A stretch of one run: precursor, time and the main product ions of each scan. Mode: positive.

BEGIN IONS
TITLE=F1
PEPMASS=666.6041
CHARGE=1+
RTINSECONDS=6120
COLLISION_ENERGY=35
226.8102 12
247.9576 8
283.1956 20
325.1157 13
346.2609 15
357.1905 6
382.1551 33
403.3127 19
457.4731 14
493.3862 10
511.3681 6
531.2520 7
534.1595 16
538.8756 15
540.3613 29
543.0651 12
550.2952 100
550.9599 9
564.5341 11
567.7183 69
568.4304 25
569.2972 7
571.2154 18
588.7117 8
589.4119 9
592.7342 8
596.2984 21
603.2134 9
609.5093 21
617.6183 32
621.2436 8
635.4821 11
638.7373 6
648.3610 52
649.0673 22
649.7929 18
END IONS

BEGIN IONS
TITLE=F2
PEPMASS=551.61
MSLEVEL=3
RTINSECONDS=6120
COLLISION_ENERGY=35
221.3171 12
295.1694 10
299.2973 24
341.1593 10
349.5224 8
495.8741 10
513.2229 6
522.4791 11
535.5584 100
END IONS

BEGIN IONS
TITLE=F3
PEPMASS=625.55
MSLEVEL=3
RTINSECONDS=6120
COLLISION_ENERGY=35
373.2410 100
390.9789 8
413.8496 9
END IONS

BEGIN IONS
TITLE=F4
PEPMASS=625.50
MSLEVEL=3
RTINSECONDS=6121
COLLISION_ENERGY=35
373.2415 100
391.1612 17
414.1291 5
END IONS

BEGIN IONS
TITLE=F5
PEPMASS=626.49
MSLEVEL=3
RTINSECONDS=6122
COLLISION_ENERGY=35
356.3083 7
371.5805 5
373.4660 100
374.3673 27
389.3052 6
390.9462 13
392.4879 7
END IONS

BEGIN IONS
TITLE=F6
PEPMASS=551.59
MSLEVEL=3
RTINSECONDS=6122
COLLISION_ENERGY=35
219.0843 14
221.3930 10
222.4536 26
295.5374 14
299.2461 98
313.5203 8
423.5632 14
535.5167 100
536.3827 22
END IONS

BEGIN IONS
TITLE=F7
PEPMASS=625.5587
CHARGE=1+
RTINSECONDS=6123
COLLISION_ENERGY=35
311.1898 8
351.4225 20
369.4108 38
373.2661 11
551.6482 100
568.5861 6
569.2906 35
589.4285 4
END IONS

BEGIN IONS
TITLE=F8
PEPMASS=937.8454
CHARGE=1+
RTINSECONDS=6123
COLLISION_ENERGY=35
373.2850 7
625.5182 100
642.9023 22
665.8012 6
863.9761 12
END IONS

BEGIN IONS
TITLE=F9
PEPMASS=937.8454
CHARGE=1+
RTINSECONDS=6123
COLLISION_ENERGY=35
373.2557 5
374.3406 6
625.4728 100
626.5667 87
642.9738 18
643.9374 15
665.7260 5
666.7447 5
863.8486 5
864.9089 5
END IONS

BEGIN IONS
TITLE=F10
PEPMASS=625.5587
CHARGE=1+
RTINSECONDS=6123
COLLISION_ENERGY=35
311.1264 12
351.3368 31
369.2802 43
370.4210 10
373.1717 6
551.5966 100
552.6624 65
568.4551 9
569.3297 33
570.3529 11
END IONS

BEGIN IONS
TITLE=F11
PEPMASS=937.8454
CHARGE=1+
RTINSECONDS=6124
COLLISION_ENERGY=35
373.4043 7
375.3430 7
393.2010 7
625.5164 44
626.5868 100
627.5707 100
643.3193 15
644.0219 17
644.8686 33
666.0364 4
668.4230 5
683.4557 6
864.8101 18
865.9941 30
END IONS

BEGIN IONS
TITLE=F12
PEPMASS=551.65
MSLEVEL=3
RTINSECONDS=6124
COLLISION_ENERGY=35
209.1956 12
225.0876 10
251.2029 5
278.9453 9
285.3940 9
295.3267 10
297.4896 6
299.4017 79
317.1080 17
339.9138 25
353.2112 7
535.6007 100
END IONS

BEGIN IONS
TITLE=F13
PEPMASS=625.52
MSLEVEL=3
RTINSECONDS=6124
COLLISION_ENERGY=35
371.3846 7
373.2072 100
390.9906 36
413.6284 4
414.2448 5
END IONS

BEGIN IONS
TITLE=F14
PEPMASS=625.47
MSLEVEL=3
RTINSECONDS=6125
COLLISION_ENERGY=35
373.3287 100
388.9539 5
391.0637 12
413.9567 6
END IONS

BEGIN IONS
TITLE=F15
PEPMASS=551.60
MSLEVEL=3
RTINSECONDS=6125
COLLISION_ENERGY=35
221.1013 5
237.0426 7
238.8571 9
267.3752 5
281.1543 7
282.5707 28
295.4153 13
296.3334 10
297.2401 12
299.2620 80
313.4537 13
317.2646 17
318.3195 7
381.4287 17
473.3925 16
507.3969 4
535.4553 100
536.6996 29
END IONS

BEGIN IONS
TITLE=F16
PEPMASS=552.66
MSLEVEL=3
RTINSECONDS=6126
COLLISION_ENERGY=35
239.3418 32
283.1803 22
297.1998 17
298.4661 17
299.2905 30
300.2150 14
317.0642 39
318.1310 10
375.6218 13
412.3881 10
425.1984 11
536.6404 100
END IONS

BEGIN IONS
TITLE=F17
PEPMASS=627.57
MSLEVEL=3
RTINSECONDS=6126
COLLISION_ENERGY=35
373.6938 100
374.4334 74
375.4279 28
390.3809 12
391.0709 5
391.9940 8
414.2169 11
416.0626 7
417.4716 5
616.1475 10
END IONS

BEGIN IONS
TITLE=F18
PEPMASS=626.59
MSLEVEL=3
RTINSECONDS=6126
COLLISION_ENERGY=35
373.1657 48
373.9570 100
374.6085 48
391.2155 19
391.9839 34
414.7477 11
END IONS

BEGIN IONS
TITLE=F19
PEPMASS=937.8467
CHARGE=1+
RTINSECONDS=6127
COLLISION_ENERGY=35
625.5556 39
626.5219 100
627.5740 55
643.0092 8
643.9680 17
645.0427 7
666.1173 4
864.8531 9
865.9028 7
END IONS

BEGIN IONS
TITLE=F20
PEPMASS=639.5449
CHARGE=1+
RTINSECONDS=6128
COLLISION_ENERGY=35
327.3586 100
369.2266 5
389.2612 8
407.0326 6
611.5716 8
621.4448 28
END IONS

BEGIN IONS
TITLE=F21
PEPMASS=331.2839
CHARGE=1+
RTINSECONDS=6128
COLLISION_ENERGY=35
313.3135 100
END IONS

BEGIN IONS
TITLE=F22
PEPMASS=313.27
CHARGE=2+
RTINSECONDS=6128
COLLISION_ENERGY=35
94.9202 9
96.9716 10
109.0393 17
110.9255 9
123.0356 18
124.9571 18
137.0191 13
138.9694 5
151.1912 6
165.0834 7
187.1584 6
239.1834 34
257.1724 100
285.3008 4
295.2122 25
END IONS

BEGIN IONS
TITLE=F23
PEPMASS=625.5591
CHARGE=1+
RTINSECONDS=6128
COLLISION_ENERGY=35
336.3832 4
338.3160 5
351.4033 22
369.3625 16
370.3500 17
433.3130 7
499.0701 5
522.7424 5
551.8335 12
552.5461 100
553.6415 34
569.3323 7
570.2874 17
571.3388 16
591.5052 5
610.5640 4
END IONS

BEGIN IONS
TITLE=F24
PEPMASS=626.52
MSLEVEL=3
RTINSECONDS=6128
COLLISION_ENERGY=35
373.2159 100
374.3568 71
390.4512 8
391.0778 38
392.3267 8
412.6124 7
552.9152 4
END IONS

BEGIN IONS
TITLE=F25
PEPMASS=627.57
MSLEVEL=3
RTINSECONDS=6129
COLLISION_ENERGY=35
373.4398 35
374.2872 100
375.1305 47
389.3262 32
391.0856 4
392.0258 30
393.0334 25
398.2683 9
610.6393 7
END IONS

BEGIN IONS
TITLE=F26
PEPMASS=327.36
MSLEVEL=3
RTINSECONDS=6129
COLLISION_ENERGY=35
95.0838 7
111.2139 10
117.0850 11
131.0279 14
155.1357 37
214.7721 6
227.2241 6
240.0683 23
281.3179 24
291.5312 6
299.4032 60
309.3851 100
317.1101 32
END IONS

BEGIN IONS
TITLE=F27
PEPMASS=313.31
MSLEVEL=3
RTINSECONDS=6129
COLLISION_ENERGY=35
94.8660 55
97.0327 5
98.8628 9
108.9884 67
123.1187 44
137.1455 12
149.3051 18
150.9131 39
157.0702 12
163.0528 19
166.9655 6
173.1678 5
175.0359 8
187.0787 6
221.2755 40
239.0490 72
257.2055 100
END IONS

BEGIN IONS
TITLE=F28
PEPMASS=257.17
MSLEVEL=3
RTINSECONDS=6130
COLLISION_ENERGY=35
93.0613 39
95.1181 23
102.9727 26
116.9636 31
125.2165 19
134.9232 60
144.9521 32
149.0858 32
159.0173 100
163.0314 12
177.3996 19
191.1958 28
201.1195 20
219.0499 43
237.5064 41
END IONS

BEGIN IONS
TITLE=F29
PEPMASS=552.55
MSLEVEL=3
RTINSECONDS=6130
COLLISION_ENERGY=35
298.9082 14
299.5151 9
469.6910 14
531.1580 15
536.5592 100
END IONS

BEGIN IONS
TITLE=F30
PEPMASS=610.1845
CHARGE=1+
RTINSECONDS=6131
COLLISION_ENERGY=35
267.0743 14
281.1830 8
355.1266 100
371.2280 4
591.7599 6
END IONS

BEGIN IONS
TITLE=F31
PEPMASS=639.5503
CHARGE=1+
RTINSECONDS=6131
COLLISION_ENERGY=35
327.2646 100
369.3899 6
371.3447 14
389.2703 9
407.0405 7
611.5989 23
621.4580 30
END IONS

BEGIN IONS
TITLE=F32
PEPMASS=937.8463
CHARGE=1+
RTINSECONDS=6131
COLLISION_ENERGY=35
429.2322 10
625.5778 34
626.5710 100
627.5297 96
643.1816 5
644.1867 24
645.1358 8
667.8625 6
864.8101 11
865.9741 21
END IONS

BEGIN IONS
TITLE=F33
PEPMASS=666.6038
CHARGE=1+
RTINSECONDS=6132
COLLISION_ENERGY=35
201.0508 7
256.9273 5
285.1337 8
309.3091 12
328.6874 11
416.8323 5
435.4651 18
443.2646 20
445.2806 8
460.4871 9
480.3260 8
500.9370 8
537.3087 10
557.5947 8
568.3562 26
575.3594 6
585.7419 25
589.2092 7
590.8452 25
599.5082 10
603.4105 28
606.2728 8
609.9898 9
610.8103 9
617.1739 12
630.3470 10
634.4801 11
635.6224 17
648.3652 100
649.5468 18
END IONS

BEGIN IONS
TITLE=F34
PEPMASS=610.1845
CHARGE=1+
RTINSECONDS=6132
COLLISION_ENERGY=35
267.1082 15
268.1720 6
281.2144 11
355.0507 100
356.0970 47
576.9810 4
578.0425 4
579.3585 6
592.6252 10
END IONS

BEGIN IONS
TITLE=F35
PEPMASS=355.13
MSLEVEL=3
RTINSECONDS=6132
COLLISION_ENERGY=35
267.0775 100
284.9653 12
339.1530 6
END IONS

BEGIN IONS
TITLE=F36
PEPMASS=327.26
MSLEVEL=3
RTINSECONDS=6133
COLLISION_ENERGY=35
111.1040 18
137.2239 7
155.2156 34
199.2473 41
290.9410 22
299.5973 35
309.1701 100
END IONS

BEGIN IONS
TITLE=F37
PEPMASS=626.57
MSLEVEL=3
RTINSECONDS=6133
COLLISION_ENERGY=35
371.6376 100
372.2416 63
373.3299 93
374.3843 32
390.8308 40
END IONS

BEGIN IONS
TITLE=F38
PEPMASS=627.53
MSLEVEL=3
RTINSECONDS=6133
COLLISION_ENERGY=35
372.1779 17
373.3151 67
374.3341 97
375.2065 26
390.2224 5
392.0250 100
392.9487 28
END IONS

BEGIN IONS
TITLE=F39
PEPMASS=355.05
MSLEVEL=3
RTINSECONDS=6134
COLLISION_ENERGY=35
267.0190 100
285.0314 6
END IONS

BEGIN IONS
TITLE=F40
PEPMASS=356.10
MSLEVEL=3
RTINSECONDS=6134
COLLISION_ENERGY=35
267.0414 41
267.9917 100
286.0810 7
339.9932 5
END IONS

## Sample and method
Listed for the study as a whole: food metagenome, blank sample
Acquired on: LTQ-FT (Thermo Fisher Scientific)
Run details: food: Liquid milk; organism: food metagenome
Title: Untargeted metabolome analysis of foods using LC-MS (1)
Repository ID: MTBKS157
